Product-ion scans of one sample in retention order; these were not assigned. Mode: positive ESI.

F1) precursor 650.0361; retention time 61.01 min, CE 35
Big peaks [50-100%]:
617.2507
Mid-size peaks [15-50%]:
605.1385, 618.3055, 631.0753, 632.1144
Small peaks [0-15%]:
271.2054, 451.1877, 525.2141, 599.3530, 606.2541

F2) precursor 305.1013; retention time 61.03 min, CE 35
Big peaks [50-100%]:
202.9966

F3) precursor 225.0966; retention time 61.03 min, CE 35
Big peaks [50-100%]:
207.0997
Mid-size peaks [15-50%]:
179.0623, 183.1507, 183.9364, 189.1172, 197.0810, 209.0409
Small peaks [0-15%]:
164.9871, 180.9818, 208.0888

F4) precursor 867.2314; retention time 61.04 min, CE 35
Big peaks [50-100%]:
543.4708, 548.1808, 647.0826, 705.0842, 781.4826, 813.7895, 824.6429, 849.5901, 850.2698
Mid-size peaks [15-50%]:
783.9589

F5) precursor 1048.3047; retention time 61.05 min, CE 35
Big peaks [50-100%]:
618.3112, 705.0579, 738.0160, 869.5299, 887.1366, 963.3130, 1005.8247, 1031.3489
Mid-size peaks [15-50%]:
559.6125, 1003.0767

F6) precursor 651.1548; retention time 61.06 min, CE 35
Big peaks [50-100%]:
271.0735, 272.1044, 520.1460
Mid-size peaks [15-50%]:
519.2238
Small peaks [0-15%]:
434.0529, 476.0654, 566.1537, 634.2869

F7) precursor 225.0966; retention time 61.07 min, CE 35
Big peaks [50-100%]:
207.0070
Mid-size peaks [15-50%]:
164.9442, 179.0820, 183.9586, 197.0970, 208.9860
Small peaks [0-15%]:
104.9606, 147.0252, 189.0598, 208.0883

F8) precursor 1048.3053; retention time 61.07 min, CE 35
Big peaks [50-100%]:
397.2283, 886.3594, 887.6796, 1030.7533
Mid-size peaks [15-50%]:
465.0583, 652.9861, 655.4288, 757.4949, 816.6609, 924.5509

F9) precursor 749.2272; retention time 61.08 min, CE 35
Big peaks [50-100%]:
271.0051
Mid-size peaks [15-50%]:
519.2351
Small peaks [0-15%]:
501.0779, 518.6288, 663.2633, 731.1472

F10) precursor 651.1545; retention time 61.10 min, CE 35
Big peaks [50-100%]:
271.0361, 519.1152
Small peaks [0-15%]:
433.0596, 565.1129

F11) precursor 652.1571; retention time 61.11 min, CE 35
Big peaks [50-100%]:
271.0181, 272.0399, 520.1270
Mid-size peaks [15-50%]:
519.1670
Small peaks [0-15%]:
566.1813, 634.1978

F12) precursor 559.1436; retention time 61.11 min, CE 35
Big peaks [50-100%]:
395.1749, 540.4864, 541.3150
Mid-size peaks [15-50%]:
231.0623, 236.9962, 254.9815, 311.2715, 478.2090, 513.2579, 549.8461

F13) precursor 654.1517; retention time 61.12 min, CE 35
Big peaks [50-100%]:
205.0027, 287.1065, 288.0980, 367.0871, 636.1858
Mid-size peaks [15-50%]:
206.0957, 329.0972, 330.1875, 368.0992, 522.0801

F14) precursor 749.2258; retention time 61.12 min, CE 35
Big peaks [50-100%]:
271.0696, 519.1174
Small peaks [0-15%]:
433.1082, 501.2145, 663.0024, 731.2105

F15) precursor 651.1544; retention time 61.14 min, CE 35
Big peaks [50-100%]:
271.0710, 519.1055
Small peaks [0-15%]:
433.1473, 565.0907

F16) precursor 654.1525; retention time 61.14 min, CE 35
Big peaks [50-100%]:
204.9987, 287.0774, 288.1299, 367.0677
Mid-size peaks [15-50%]:
206.0159, 271.1718, 272.0527, 274.2580, 368.1295, 636.2370

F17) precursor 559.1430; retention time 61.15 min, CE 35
Big peaks [50-100%]:
395.1501, 541.4814
Mid-size peaks [15-50%]:
249.2767, 313.3698, 329.1489, 347.3461, 478.2850, 522.6619, 540.7714, 549.2526

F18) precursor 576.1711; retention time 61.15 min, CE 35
Big peaks [50-100%]:
395.0567
Mid-size peaks [15-50%]:
494.7523, 558.3471
Small peaks [0-15%]:
185.0226, 443.3726, 495.9998, 509.2139, 540.2858, 541.0315, 545.3406

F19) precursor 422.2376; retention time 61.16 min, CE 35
Big peaks [50-100%]:
248.7665
Mid-size peaks [15-50%]:
231.0067, 386.9835
Small peaks [0-15%]:
386.0585, 404.0316

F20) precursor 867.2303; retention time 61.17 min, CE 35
Big peaks [50-100%]:
403.3163, 517.2827, 605.1832, 703.2300, 705.3495, 733.6395, 821.1964
Mid-size peaks [15-50%]:
422.8902, 487.3555, 832.8182

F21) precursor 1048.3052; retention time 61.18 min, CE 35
Big peaks [50-100%]:
519.3405, 525.1442, 769.3785, 885.6703, 886.7405, 900.7235
Mid-size peaks [15-50%]:
775.5416, 871.3398, 901.9528, 1004.3079

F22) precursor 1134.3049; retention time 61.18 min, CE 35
Big peaks [50-100%]:
1115.8737
Mid-size peaks [15-50%]:
634.5377, 1090.5922, 1106.5701
Small peaks [0-15%]:
633.4128, 663.2536, 675.3179, 927.2197, 971.7953, 1098.3855

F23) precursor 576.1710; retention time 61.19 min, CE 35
Big peaks [50-100%]:
395.0610
Mid-size peaks [15-50%]:
371.0729, 558.1430
Small peaks [0-15%]:
351.3741, 494.8757, 518.2634, 540.9008, 557.4039, 558.8156, 560.2435

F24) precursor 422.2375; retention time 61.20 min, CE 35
Big peaks [50-100%]:
248.9551
Mid-size peaks [15-50%]:
387.0327
Small peaks [0-15%]:
230.9642, 386.2549, 404.3864

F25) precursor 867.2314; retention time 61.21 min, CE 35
Big peaks [50-100%]:
519.0975, 568.8069, 601.3417, 609.6397, 625.2783, 781.2155, 816.2260, 821.2120, 849.3545
Mid-size peaks [15-50%]:
717.3046

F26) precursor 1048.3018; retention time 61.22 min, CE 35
Big peaks [50-100%]:
800.2299, 885.4977, 1013.0657
Mid-size peaks [15-50%]:
297.9694, 518.5535, 759.5413, 843.2986, 849.3115, 975.6169, 1029.4639

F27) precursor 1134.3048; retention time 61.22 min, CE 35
Big peaks [50-100%]:
585.4305, 601.3289, 633.5599, 952.2653, 971.3221, 1115.5481
Mid-size peaks [15-50%]:
878.1202, 1102.3109

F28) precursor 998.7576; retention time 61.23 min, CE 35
Big peaks [50-100%]:
781.0497, 867.3466, 915.0620, 917.1633
Mid-size peaks [15-50%]:
749.1704, 809.8903, 908.5277, 914.1786, 918.0002, 981.6294

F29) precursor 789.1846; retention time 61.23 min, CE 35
Big peaks [50-100%]:
395.0747, 577.2047
Mid-size peaks [15-50%]:
231.1495, 255.0096, 335.8759, 541.1190, 612.5642, 627.0270, 752.7791, 770.8596

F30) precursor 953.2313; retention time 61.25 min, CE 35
Big peaks [50-100%]:
608.8262, 642.9884, 909.5267, 935.2524
Mid-size peaks [15-50%]:
377.1032, 395.1286, 475.3463, 541.0106, 704.4135, 916.6953

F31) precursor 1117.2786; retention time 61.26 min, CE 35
Big peaks [50-100%]:
617.1722, 650.0542, 955.0750, 1072.2456
Mid-size peaks [15-50%]:
423.4015, 941.4282, 954.4020, 991.1130, 1003.0664, 1030.9355

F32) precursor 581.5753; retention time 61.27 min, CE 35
Big peaks [50-100%]:
417.1232, 537.1110
Mid-size peaks [15-50%]:
373.1198, 399.1340, 493.1683, 500.1325, 516.3887, 538.0765, 563.2010, 564.1369

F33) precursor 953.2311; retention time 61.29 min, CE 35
Big peaks [50-100%]:
394.8312, 866.6127, 909.2272
Mid-size peaks [15-50%]:
313.1136, 377.3328, 395.4859, 409.6669, 625.2325, 654.6414, 791.3486

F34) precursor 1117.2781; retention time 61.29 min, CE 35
Big peaks [50-100%]:
627.5496, 733.7599, 878.2551, 951.1604, 983.2080, 1090.0304
Mid-size peaks [15-50%]:
512.0881, 825.0731, 1019.2896, 1040.2517

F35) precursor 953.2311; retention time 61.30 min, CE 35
Big peaks [50-100%]:
395.3525, 474.2884, 772.0767, 910.1290
Mid-size peaks [15-50%]:
396.1382, 496.2202, 555.0282, 687.2759, 705.9236, 816.0822

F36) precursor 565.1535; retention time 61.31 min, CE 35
Big peaks [50-100%]:
271.1204
Mid-size peaks [15-50%]:
433.0267
Small peaks [0-15%]:
547.2805

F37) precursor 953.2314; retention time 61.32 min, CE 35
Big peaks [50-100%]:
590.6014, 626.1422, 926.9474, 937.7993
Mid-size peaks [15-50%]:
301.2576, 311.0758, 644.1624, 774.3328, 807.2200, 819.9478

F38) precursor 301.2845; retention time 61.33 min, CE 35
Big peaks [50-100%]:
240.2169
Small peaks [0-15%]:
283.1624, 286.0615

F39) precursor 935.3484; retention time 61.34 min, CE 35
Big peaks [50-100%]:
519.1578
Mid-size peaks [15-50%]:
271.0254, 917.3364
Small peaks [0-15%]:
669.1045, 687.4263

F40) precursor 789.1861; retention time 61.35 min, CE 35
Big peaks [50-100%]:
395.1334, 577.1374, 771.2230
Mid-size peaks [15-50%]:
230.9930, 273.1410, 575.0938
Small peaks [0-15%]:
376.8817, 541.0893, 627.5473, 651.5945

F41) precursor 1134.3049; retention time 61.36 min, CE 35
Big peaks [50-100%]:
724.0055, 919.8788, 1081.1416
Mid-size peaks [15-50%]:
450.0727, 726.5494, 955.3859, 972.5853, 1085.6481, 1116.1638
Small peaks [0-15%]:
973.4856

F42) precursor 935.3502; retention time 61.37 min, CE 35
Big peaks [50-100%]:
519.0931
Mid-size peaks [15-50%]:
271.0182, 917.2824
Small peaks [0-15%]:
669.3353

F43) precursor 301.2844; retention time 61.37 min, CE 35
Big peaks [50-100%]:
240.2102
Small peaks [0-15%]:
283.1600, 286.0558

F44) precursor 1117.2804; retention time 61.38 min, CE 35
Big peaks [50-100%]:
826.3252
Mid-size peaks [15-50%]:
617.8867, 675.3335, 735.5618, 824.7832, 927.3914, 956.2819, 983.6508, 994.1946, 1100.3884

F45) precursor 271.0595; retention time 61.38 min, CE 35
Big peaks [50-100%]:
203.0649, 253.0726
Mid-size peaks [15-50%]:
153.0149, 224.9990, 229.1030
Small peaks [0-15%]:
147.0696, 211.0757, 234.9868, 243.0119, 252.0491

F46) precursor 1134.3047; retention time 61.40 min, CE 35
Big peaks [50-100%]:
970.7975, 971.4663, 972.3652, 973.6161, 974.2664, 1075.1506
Mid-size peaks [15-50%]:
401.2680, 643.3167, 962.5818, 1117.2032

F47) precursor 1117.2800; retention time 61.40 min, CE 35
Big peaks [50-100%]:
450.0135, 956.8527, 1099.0762
Mid-size peaks [15-50%]:
575.4831, 618.0386, 720.9289, 823.2997, 937.7192, 987.1582, 1086.8116

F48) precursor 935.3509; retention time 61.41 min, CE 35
Big peaks [50-100%]:
519.1460, 520.1127
Mid-size peaks [15-50%]:
271.0692, 272.0461, 918.2092
Small peaks [0-15%]:
433.1974, 434.0563, 687.3725, 688.2757, 892.1600

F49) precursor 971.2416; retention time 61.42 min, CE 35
Big peaks [50-100%]:
809.4460
Mid-size peaks [15-50%]:
294.8476, 627.6916, 723.0003, 885.3578, 916.5221, 927.4325
Small peaks [0-15%]:
364.2202, 569.1412, 833.7432

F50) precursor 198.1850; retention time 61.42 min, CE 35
Big peaks [50-100%]:
68.9211, 83.0014, 95.0372, 96.8947, 106.9629, 121.0386
Mid-size peaks [15-50%]:
80.9070, 92.9852, 111.0037, 128.0899

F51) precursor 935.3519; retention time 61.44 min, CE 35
Big peaks [50-100%]:
271.0146, 519.0340, 520.1705
Mid-size peaks [15-50%]:
272.1651, 688.2001, 918.2232
Small peaks [0-15%]:
832.1458, 850.1409, 864.6662, 892.2734

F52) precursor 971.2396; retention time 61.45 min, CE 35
Big peaks [50-100%]:
809.1428
Mid-size peaks [15-50%]:
880.7986
Small peaks [0-15%]:
586.0685, 597.0634, 646.2776, 701.5914, 751.7755, 791.3509, 917.5787, 927.2792

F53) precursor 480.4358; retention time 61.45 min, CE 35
Big peaks [50-100%]:
288.1290
Mid-size peaks [15-50%]:
193.1421, 269.3209, 287.1230, 423.4451, 462.0179, 462.9403, 463.5494
Small peaks [0-15%]:
270.0907, 471.3606

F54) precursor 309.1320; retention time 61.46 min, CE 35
Big peaks [50-100%]:
213.0274
Mid-size peaks [15-50%]:
203.0512, 291.1215
Small peaks [0-15%]:
126.9686, 146.9935, 229.0247, 245.1387, 251.2298, 263.0381, 272.9922

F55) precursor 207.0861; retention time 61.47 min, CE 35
Big peaks [50-100%]:
151.0675, 189.0504
Mid-size peaks [15-50%]:
89.0095, 128.9712, 133.0606, 145.0387
Small peaks [0-15%]:
110.9660, 161.0178, 176.0927, 179.1101

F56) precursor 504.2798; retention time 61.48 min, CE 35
Big peaks [50-100%]:
203.0804, 468.9322
Mid-size peaks [15-50%]:
175.0159, 235.1834, 254.1809, 423.3994, 459.1599, 486.4026, 487.2815, 490.0876

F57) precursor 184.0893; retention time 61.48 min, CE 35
Big peaks [50-100%]:
148.0762, 166.0465
Mid-size peaks [15-50%]:
142.9384
Small peaks [0-15%]:
124.0881, 130.1119, 138.0229, 156.1316, 165.0014

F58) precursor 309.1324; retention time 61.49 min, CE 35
Big peaks [50-100%]:
213.1099
Mid-size peaks [15-50%]:
203.0879, 291.0643
Small peaks [0-15%]:
147.0343, 199.0885, 229.0975, 251.1747, 263.0395, 273.1867, 281.0873

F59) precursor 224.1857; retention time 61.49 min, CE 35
Big peaks [50-100%]:
179.9968, 182.9568, 207.1010
Mid-size peaks [15-50%]:
206.0660, 208.0776
Small peaks [0-15%]:
178.1028, 178.9519, 196.0559, 200.7626

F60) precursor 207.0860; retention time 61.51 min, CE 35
Big peaks [50-100%]:
150.9770, 188.9675
Mid-size peaks [15-50%]:
88.9714, 132.9374, 145.0449, 146.8648
Small peaks [0-15%]:
110.9150, 161.0518, 176.1007, 179.0524

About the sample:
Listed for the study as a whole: Petroselinum crispum, blank sample
MS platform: LTQ-FT (Thermo Fisher Scientific)
This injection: cultivar: Paramount; organism: Petroselinum crispum; tissue: shoot; treatment: greenhouse grown, 15N labeled
Data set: LC-MS analysis of parsley
